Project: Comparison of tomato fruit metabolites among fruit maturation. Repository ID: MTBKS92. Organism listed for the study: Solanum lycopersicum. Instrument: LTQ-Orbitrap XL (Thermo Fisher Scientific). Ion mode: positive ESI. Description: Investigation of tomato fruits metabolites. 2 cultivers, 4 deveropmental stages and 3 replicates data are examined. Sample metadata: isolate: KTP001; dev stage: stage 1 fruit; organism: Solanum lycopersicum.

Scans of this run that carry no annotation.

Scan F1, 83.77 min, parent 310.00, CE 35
mz,intensity
281.94,100
309.93,85
267.84,45
245.88,43
243.96,18
203.91,11
246.90,5
201.92,5
291.95,4
208.06,3

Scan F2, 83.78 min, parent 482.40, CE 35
mz,intensity
465.03,100
283.08,72

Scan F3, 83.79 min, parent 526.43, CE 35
mz,intensity
327.11,100
509.09,56

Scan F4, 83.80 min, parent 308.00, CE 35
mz,intensity
279.89,100
307.92,76
243.93,57
265.84,44
201.91,18
245.00,8
290.16,5
208.03,4
208.93,3
174.97,3

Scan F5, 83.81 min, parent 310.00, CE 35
mz,intensity
281.89,100
310.01,83
267.82,44
245.95,40
243.95,21
203.93,10
245.18,6
201.94,5
209.02,4
207.98,4

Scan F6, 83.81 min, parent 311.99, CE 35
mz,intensity
283.96,100
311.94,83
245.93,43
269.85,39
247.98,23
203.92,10
294.06,7
205.84,6
270.82,5
294.98,5

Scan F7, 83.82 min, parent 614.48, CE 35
mz,intensity
415.16,100
597.03,21
449.21,6
448.31,4
327.15,3
371.13,3
220.98,2

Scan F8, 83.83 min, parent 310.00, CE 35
mz,intensity
281.87,100
309.92,77
267.83,43
245.94,39
243.98,19
203.77,12
201.94,5
291.93,4
247.08,4
245.05,4

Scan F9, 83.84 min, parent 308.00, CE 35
mz,intensity
279.93,100
307.89,72
243.99,55
265.87,37
201.93,14
244.92,8
290.05,6
208.99,5
208.01,4
174.92,3

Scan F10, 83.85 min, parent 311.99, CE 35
mz,intensity
283.90,100
312.01,66
269.89,41
245.95,33
247.92,17
294.01,11
203.80,10
205.91,8
247.01,6
295.13,4

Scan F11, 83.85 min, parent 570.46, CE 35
mz,intensity
371.09,100
553.01,30
541.52,12

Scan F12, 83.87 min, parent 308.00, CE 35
mz,intensity
279.89,100
307.93,81
243.94,62
265.84,46
201.86,17
244.92,11
290.05,7
208.94,5
207.96,5
174.84,4

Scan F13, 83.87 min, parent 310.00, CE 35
mz,intensity
281.86,100
309.92,81
245.85,45
267.83,41
243.92,18
203.84,13
246.93,6
201.86,6
208.05,3
292.00,3

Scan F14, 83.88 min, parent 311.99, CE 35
mz,intensity
283.87,100
311.88,70
269.86,42
245.91,26
247.94,14
203.82,9
294.25,8
205.91,6
247.12,5
249.03,4

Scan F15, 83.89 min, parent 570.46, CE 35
mz,intensity
371.10,100
553.15,24
541.29,8
552.50,5
541.98,3
176.89,2

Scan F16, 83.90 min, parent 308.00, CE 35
mz,intensity
279.87,100
307.98,81
243.94,64
265.90,41
201.91,16
244.99,10
290.08,6
207.92,4
209.02,4
281.01,3

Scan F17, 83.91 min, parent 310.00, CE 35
mz,intensity
281.98,100
309.92,79
245.95,39
267.88,39
243.96,20
203.84,11
201.88,5
247.10,5
245.18,4
292.23,3

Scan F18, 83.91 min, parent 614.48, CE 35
mz,intensity
415.10,100
597.05,24
449.17,6
327.10,4
448.11,3
371.25,3
221.10,2
265.13,2

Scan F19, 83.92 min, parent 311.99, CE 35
mz,intensity
283.84,100
311.96,76
269.79,42
245.93,29
247.88,19
203.88,10
294.06,9
206.00,6
295.06,5
209.93,3

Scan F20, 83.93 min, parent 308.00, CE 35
mz,intensity
279.90,100
307.93,79
243.99,60
265.87,42
201.94,17
244.97,9
290.10,6
209.04,6
208.05,5
174.85,3

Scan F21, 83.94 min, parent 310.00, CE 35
mz,intensity
281.89,100
309.93,80
267.84,45
245.96,43
243.90,21
203.90,12
201.84,5
245.18,5
209.03,4
246.87,4

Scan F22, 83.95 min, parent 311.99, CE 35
mz,intensity
283.91,100
312.01,80
269.86,48
245.96,36
248.00,24
203.79,11
294.12,9
205.83,7
284.96,5
295.07,4

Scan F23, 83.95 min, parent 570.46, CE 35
mz,intensity
371.10,100
552.99,36
541.55,8

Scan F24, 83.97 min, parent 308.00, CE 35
mz,intensity
279.90,100
307.86,76
243.96,57
265.88,43
201.85,14
245.02,8
290.13,6
208.92,5
207.97,4
174.88,3

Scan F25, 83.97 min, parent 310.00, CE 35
mz,intensity
281.92,100
309.88,89
267.82,44
246.01,37
243.95,17
203.94,12
201.90,7
208.02,5
246.97,5
245.11,4

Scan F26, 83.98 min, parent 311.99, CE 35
mz,intensity
283.94,100
311.90,72
245.87,38
269.79,34
247.97,25
203.81,15
294.05,9
205.83,4
252.03,4
295.01,4

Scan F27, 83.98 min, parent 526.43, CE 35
mz,intensity
327.07,100
508.95,50

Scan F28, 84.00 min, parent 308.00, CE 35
mz,intensity
279.86,100
307.90,76
243.98,58
265.83,42
201.89,16
290.11,7
244.98,7
208.01,6
208.94,5
280.87,3

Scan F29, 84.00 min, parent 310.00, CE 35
mz,intensity
281.94,100
309.94,89
267.84,50
245.98,40
243.95,19
203.94,12
201.89,8
247.05,7
245.34,6
207.90,4

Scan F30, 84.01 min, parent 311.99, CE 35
mz,intensity
283.90,100
312.01,65
269.85,35
245.93,31
247.94,15
203.89,9
294.06,9
205.93,5
247.00,4
211.08,4

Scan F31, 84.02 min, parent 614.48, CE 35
mz,intensity
415.17,100
597.04,21
449.14,8
371.17,3
448.10,2
309.02,2

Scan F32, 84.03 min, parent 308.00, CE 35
mz,intensity
279.91,100
307.91,88
243.95,60
265.80,43
201.88,16
245.03,7
290.21,5
209.00,5
208.00,5
174.89,4

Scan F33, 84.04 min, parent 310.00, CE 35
mz,intensity
281.92,100
309.89,90
267.88,44
245.94,40
243.97,24
203.91,11
201.86,5
246.94,4
245.07,4
208.96,3

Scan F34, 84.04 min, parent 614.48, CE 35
mz,intensity
415.13,100
597.24,15
449.17,6
596.53,3
448.38,3
371.14,3
327.16,3
220.99,2

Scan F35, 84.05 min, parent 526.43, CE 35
mz,intensity
327.06,100
509.07,53

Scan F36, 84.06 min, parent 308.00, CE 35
mz,intensity
279.87,100
307.92,78
243.89,55
265.88,42
201.87,16
244.97,10
290.22,5
209.01,4
208.00,4
174.93,3

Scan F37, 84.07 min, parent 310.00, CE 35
mz,intensity
281.96,100
309.89,81
267.88,43
245.96,40
243.97,20
203.91,11
201.95,6
246.98,5
209.04,4
208.00,3

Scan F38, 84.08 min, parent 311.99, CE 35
mz,intensity
283.90,100
311.92,69
269.89,41
245.88,37
247.97,18
203.89,11
294.94,5
246.94,5
294.08,5
211.03,4

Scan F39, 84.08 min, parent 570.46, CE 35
mz,intensity
371.12,100
553.22,23
541.54,8
552.51,6
177.03,2

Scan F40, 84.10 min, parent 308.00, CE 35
mz,intensity
279.95,100
307.90,83
243.94,62
265.86,44
201.93,20
244.97,8
207.96,5
208.98,5
290.15,4
174.88,4

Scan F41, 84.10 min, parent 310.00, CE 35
mz,intensity
281.91,100
309.84,85
267.84,50
245.90,46
243.97,18
203.85,12
201.92,7
247.03,6
292.09,4
208.94,3

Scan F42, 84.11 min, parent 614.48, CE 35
mz,intensity
415.12,100
597.01,20
449.14,6
327.21,3
448.15,3
371.17,2
221.07,2
308.90,2
265.11,2

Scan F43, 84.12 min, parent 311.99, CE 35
mz,intensity
284.01,100
311.93,66
269.93,41
245.91,38
247.96,20
294.22,11
203.82,11
246.97,9
205.89,7
210.00,5

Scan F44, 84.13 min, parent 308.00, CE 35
mz,intensity
279.93,100
307.93,80
243.96,61
265.88,45
201.86,16
244.97,8
290.04,7
209.10,6
207.93,4
174.87,4

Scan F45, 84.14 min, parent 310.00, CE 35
mz,intensity
281.90,100
309.97,83
267.86,45
245.83,40
243.93,21
203.83,11
201.89,6
247.01,4
292.06,4
209.04,4

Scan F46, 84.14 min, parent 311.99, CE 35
mz,intensity
283.97,100
311.95,76
269.80,51
245.91,38
248.01,18
294.05,11
205.96,9
247.03,9
203.91,8
283.34,7

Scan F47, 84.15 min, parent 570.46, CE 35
mz,intensity
371.08,100
552.94,31
541.53,10
176.98,2

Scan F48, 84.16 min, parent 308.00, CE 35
mz,intensity
279.89,100
307.89,81
243.94,57
265.80,48
201.92,14
245.00,9
290.01,6
207.98,5
208.98,4
174.89,3

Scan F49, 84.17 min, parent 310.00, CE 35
mz,intensity
281.87,100
309.92,76
267.79,44
245.89,41
243.92,18
203.95,10
246.98,5
201.94,4
208.97,3
292.15,3

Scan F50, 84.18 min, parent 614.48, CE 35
mz,intensity
415.14,100
597.24,13
596.58,5
449.28,5
448.27,3
327.17,3
371.18,2
265.02,2
309.10,2

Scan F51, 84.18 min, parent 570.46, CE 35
mz,intensity
371.05,100
553.12,31
541.46,8
552.40,5
177.02,3
264.90,2

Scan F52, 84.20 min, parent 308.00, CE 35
mz,intensity
279.89,100
307.91,79
243.96,63
265.88,43
201.91,16
245.07,9
290.05,6
207.97,6
208.96,5
174.91,3

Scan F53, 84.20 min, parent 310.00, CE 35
mz,intensity
281.93,100
309.99,83
267.87,39
245.98,37
243.99,17
203.81,10
247.05,5
201.99,5
209.06,4
208.08,3

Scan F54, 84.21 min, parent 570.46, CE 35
mz,intensity
371.09,100
552.99,30
541.35,7
177.00,2
283.12,2

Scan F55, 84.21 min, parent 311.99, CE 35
mz,intensity
283.89,100
311.96,70
269.77,46
245.90,42
248.03,23
294.12,11
203.85,10
270.88,6
205.92,6
295.06,4

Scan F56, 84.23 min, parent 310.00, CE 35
mz,intensity
281.89,100
309.91,82
267.85,50
245.96,43
243.96,21
203.90,11
247.09,5
201.97,5
207.96,4
208.97,4

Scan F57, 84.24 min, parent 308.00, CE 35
mz,intensity
279.92,100
307.97,81
243.94,60
265.87,43
201.86,13
245.04,10
290.05,6
209.03,5
207.98,4
174.88,3

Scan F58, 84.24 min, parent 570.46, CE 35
mz,intensity
371.13,100
553.09,23
541.45,9
552.47,4

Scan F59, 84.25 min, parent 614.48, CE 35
mz,intensity
415.06,100
597.15,17
449.30,7
371.20,5
596.54,5
448.17,3
327.10,3
309.17,2

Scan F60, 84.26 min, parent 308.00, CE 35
mz,intensity
279.91,100
307.91,76
243.92,57
265.89,44
201.82,15
245.04,10
290.11,6
209.04,4
174.91,4
207.98,2

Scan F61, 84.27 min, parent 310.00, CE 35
mz,intensity
281.96,100
309.97,81
245.93,43
267.87,40
243.90,20
203.95,11
201.88,5
247.01,4
208.00,4
209.04,3

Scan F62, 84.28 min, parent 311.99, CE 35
mz,intensity
283.94,100
311.94,89
245.94,49
269.73,48
247.97,24
294.00,11
203.89,9
247.03,9
249.00,5
205.87,5

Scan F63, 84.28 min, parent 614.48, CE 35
mz,intensity
415.09,100
597.11,19
449.13,9
596.42,4
448.11,3
327.16,3
265.03,3
221.03,3
309.18,2

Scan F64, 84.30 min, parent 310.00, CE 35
mz,intensity
281.95,100
309.91,80
267.95,50
245.91,43
243.94,19
203.89,10
201.94,6
247.00,5
292.11,4
208.99,4

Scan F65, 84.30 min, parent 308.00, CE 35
mz,intensity
279.92,100
307.91,85
243.95,57
265.85,44
201.89,17
244.96,10
290.10,6
208.98,5
207.99,5
174.87,3

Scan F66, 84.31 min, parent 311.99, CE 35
mz,intensity
283.94,100
311.91,64
269.85,38
245.98,36
247.96,22
294.07,9
203.86,7
295.13,5
210.09,4
177.03,3

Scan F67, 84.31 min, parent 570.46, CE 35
mz,intensity
371.14,100
553.21,27
541.29,8
541.99,7
552.53,6
327.09,2
265.08,2

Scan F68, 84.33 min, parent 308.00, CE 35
mz,intensity
279.91,100
307.91,81
243.96,62
265.84,45
201.92,18
244.91,8
207.95,6
209.05,5
290.11,5
180.04,3

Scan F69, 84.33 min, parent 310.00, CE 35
mz,intensity
281.90,100
309.91,89
267.85,46
245.96,43
243.91,20
203.82,9
201.99,6
247.08,5
208.96,4
244.92,3

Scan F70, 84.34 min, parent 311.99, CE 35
mz,intensity
283.84,100
311.89,76
269.81,41
245.87,38
247.99,23
294.02,12
203.87,9
246.86,5
205.96,4
248.99,4

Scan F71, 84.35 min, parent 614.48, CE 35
mz,intensity
415.09,100
597.20,18
449.25,7
596.56,4
448.19,2
309.05,2
371.12,2
221.06,2

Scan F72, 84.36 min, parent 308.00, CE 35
mz,intensity
279.94,100
307.94,76
243.97,56
265.86,38
201.97,17
244.94,7
290.09,6
208.05,5
209.05,5
174.82,3

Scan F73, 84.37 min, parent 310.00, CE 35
mz,intensity
281.93,100
309.89,78
267.86,42
245.98,33
243.96,18
203.87,10
245.14,5
247.04,5
201.91,4
208.99,3

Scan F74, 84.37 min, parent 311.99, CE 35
mz,intensity
283.88,100
311.99,75
269.80,44
245.95,35
248.05,17
294.01,10
203.95,8
246.97,7
205.99,6
249.14,5

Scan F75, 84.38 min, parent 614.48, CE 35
mz,intensity
415.19,100
597.08,19
449.23,6
327.07,3
448.09,3
221.08,2
371.03,2

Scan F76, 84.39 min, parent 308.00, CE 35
mz,intensity
279.92,100
307.91,77
243.96,55
265.93,47
201.94,19
244.95,9
209.06,6
290.11,6
208.06,4
174.91,3

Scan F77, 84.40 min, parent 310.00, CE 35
mz,intensity
281.95,100
309.96,84
267.88,45
246.00,36
243.93,17
203.77,10
246.96,5
201.96,5
208.94,4
245.06,4

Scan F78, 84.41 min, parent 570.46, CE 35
mz,intensity
371.08,100
553.03,32
541.44,9
177.04,3

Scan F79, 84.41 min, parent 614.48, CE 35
mz,intensity
415.08,100
597.21,22
449.14,6
221.05,4
371.15,3
327.19,3
448.12,3
596.33,2

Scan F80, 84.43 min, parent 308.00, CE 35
mz,intensity
279.94,100
307.87,81
244.00,62
265.88,42
201.87,15
245.07,8
290.20,7
209.10,5
208.03,5
174.93,3

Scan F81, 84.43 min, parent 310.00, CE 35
mz,intensity
281.93,100
309.87,86
267.90,43
245.91,38
243.96,18
203.90,9
201.90,6
247.03,5
209.00,4
245.13,3

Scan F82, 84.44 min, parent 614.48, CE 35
mz,intensity
415.14,100
597.05,15
449.21,6
327.26,4
448.21,3
371.13,3
221.01,2
596.39,2

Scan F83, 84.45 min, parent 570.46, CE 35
mz,intensity
371.14,100
553.19,22
541.52,10
552.52,7
327.25,2

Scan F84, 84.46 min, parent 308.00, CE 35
mz,intensity
279.92,100
307.92,75
243.95,57
265.90,41
201.88,16
245.00,7
289.96,6
208.01,6
209.00,5
174.94,3

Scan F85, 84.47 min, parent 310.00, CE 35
mz,intensity
281.92,100
309.93,85
267.88,44
245.98,38
243.97,21
203.90,8
201.89,5
246.95,4
245.18,4
208.95,4

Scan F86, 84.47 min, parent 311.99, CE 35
mz,intensity
283.90,100
311.96,58
269.79,33
245.96,26
248.00,15
294.06,10
246.89,8
203.84,8
205.90,5
210.03,4

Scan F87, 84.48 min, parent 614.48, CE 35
mz,intensity
415.12,100
597.08,20
449.22,7
327.18,3
448.08,3
371.25,2
397.09,2
221.04,2

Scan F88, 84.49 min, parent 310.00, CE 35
mz,intensity
281.93,100
309.92,88
267.90,46
245.92,40
243.97,20
203.89,9
201.94,5
247.02,5
291.91,4
209.02,4

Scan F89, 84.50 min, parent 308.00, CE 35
mz,intensity
279.86,100
307.96,78
243.93,57
265.84,44
201.91,16
245.00,8
290.03,8
208.00,5
208.94,4
174.83,4

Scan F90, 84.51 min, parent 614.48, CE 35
mz,intensity
415.07,100
597.03,21
449.15,8
327.08,3
309.01,3
448.07,2
220.88,2

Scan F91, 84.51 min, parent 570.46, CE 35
mz,intensity
371.12,100
553.06,33
541.23,6
542.00,5
176.92,3

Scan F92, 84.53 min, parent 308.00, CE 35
mz,intensity
279.89,100
307.96,71
243.94,55
265.86,34
201.89,16
244.95,7
290.07,6
207.91,5
208.89,4
174.84,2

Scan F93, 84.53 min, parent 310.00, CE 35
mz,intensity
281.86,100
309.90,75
267.82,41
245.97,37
243.92,20
203.84,9
201.87,5
247.05,4
245.24,4
208.04,3

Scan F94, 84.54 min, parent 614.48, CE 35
mz,intensity
415.18,100
597.05,18
449.17,5
327.21,2
448.16,2
371.16,2
596.42,2
221.07,2
309.11,2

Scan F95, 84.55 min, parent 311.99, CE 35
mz,intensity
283.93,100
311.97,56
269.85,37
245.94,32
247.91,19
246.96,9
294.13,8
203.89,6
205.86,6
284.79,4

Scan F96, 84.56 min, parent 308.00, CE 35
mz,intensity
279.91,100
307.99,77
243.95,54
265.83,41
201.88,16
244.97,8
290.02,7
207.97,5
208.95,4
174.90,3

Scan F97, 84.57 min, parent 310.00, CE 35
mz,intensity
281.88,100
309.89,80
245.84,44
267.83,43
243.98,22
203.87,10
246.93,5
201.92,5
207.96,4
208.92,4

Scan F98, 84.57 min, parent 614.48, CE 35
mz,intensity
415.12,100
596.94,21
449.13,7
327.22,3
448.28,3
264.99,2
308.90,2
220.98,2

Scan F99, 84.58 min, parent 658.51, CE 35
mz,intensity
459.11,100
641.12,15
371.10,4
415.39,3
220.95,3
353.15,2

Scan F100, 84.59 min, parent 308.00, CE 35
mz,intensity
279.86,100
307.91,82
243.94,61
265.89,47
201.93,20
244.90,9
290.15,7
207.96,6
208.99,4
174.85,3
